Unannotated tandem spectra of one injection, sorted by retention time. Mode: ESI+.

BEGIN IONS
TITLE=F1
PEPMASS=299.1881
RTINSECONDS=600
90.9784 658
101.0696 545
133.0869 999
184.8846 431
231.1178 409
239.0235 590
240.9071 500
283.1680 749
297.1222 477
297.2105 363
END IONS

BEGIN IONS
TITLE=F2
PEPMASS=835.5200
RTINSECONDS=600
135.0015 130
173.0798 999
174.0799 156
202.8998 57
210.0725 60
215.0616 86
310.8208 52
379.8408 89
395.1988 73
514.9930 55
666.0215 63
668.2377 55
685.3634 81
685.4225 123
END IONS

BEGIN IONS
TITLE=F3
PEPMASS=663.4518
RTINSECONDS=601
327.0791 496
328.0789 85
383.1356 196
384.1509 85
439.2019 239
495.2630 503
496.2715 223
497.2807 58
551.3323 487
552.3335 171
607.3923 368
608.3998 219
609.4014 60
663.4601 999
END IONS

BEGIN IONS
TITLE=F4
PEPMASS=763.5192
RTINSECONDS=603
101.0710 999
101.0967 55
102.0724 269
132.9860 82
176.8889 55
191.9367 59
252.9667 61
259.0756 109
359.0273 73
395.2626 71
445.0881 75
570.7095 89
634.9349 61
763.5158 114
END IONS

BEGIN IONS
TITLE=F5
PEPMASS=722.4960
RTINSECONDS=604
327.0795 47
439.2007 57
440.2065 26
495.2733 55
496.2667 26
551.3322 82
552.3361 44
607.3909 87
663.4515 138
664.4588 67
665.4561 40
685.4341 999
686.4379 274
687.4355 22
END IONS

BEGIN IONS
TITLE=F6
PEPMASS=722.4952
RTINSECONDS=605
327.0794 34
383.1469 35
439.2007 49
495.2654 56
496.2625 31
551.3300 108
607.3994 60
663.4595 140
664.4592 62
665.4501 35
685.2863 31
685.4372 999
686.4389 424
703.4413 31
END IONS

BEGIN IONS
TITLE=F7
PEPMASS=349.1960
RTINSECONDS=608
123.0443 999
182.0775 500
219.0982 479
241.0237 333
264.1903 625
303.9118 520
346.9963 896
347.1936 395
347.2262 437
END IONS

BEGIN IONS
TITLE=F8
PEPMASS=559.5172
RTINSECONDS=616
220.9831 84
235.1335 79
252.9949 62
269.0996 72
299.0882 67
311.0269 77
330.8380 67
392.8923 67
399.1003 70
465.0647 77
516.0488 65
525.3472 62
557.3729 62
559.5128 999
END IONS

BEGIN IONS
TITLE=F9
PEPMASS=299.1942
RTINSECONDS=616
132.9868 999
133.0867 642
171.9830 618
185.8913 642
200.0298 475
201.1004 500
230.9634 452
243.1494 428
253.1774 761
282.2761 571
283.1626 380
END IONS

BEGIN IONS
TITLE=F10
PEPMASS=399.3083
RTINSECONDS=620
107.9632 70
110.9561 54
115.9823 119
117.9601 138
133.9753 246
179.9777 51
225.0422 54
233.0572 70
251.0124 95
293.9311 54
351.9633 73
367.9965 65
397.2911 184
399.3090 999
END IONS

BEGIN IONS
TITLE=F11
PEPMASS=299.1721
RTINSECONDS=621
132.9875 444
137.0948 412
158.9878 571
174.9588 333
191.0303 381
193.2447 444
233.0775 381
253.1780 999
258.8876 301
270.1614 539
275.0778 381
282.2681 349
283.1806 539
297.2470 301
END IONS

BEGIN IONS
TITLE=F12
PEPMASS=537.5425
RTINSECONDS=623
118.9729 52
203.0643 52
233.0749 54
252.8786 60
281.2936 170
282.2799 999
283.2737 180
299.3000 104
375.0092 82
398.9597 56
454.9955 52
495.9094 86
505.8524 70
537.5385 707
END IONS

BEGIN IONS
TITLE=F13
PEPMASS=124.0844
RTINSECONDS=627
83.0545 17
84.0579 17
107.0588 25
116.9702 14
124.0878 999
END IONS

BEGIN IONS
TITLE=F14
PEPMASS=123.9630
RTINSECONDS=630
83.0601 799
84.0603 400
108.0648 400
123.9641 999
END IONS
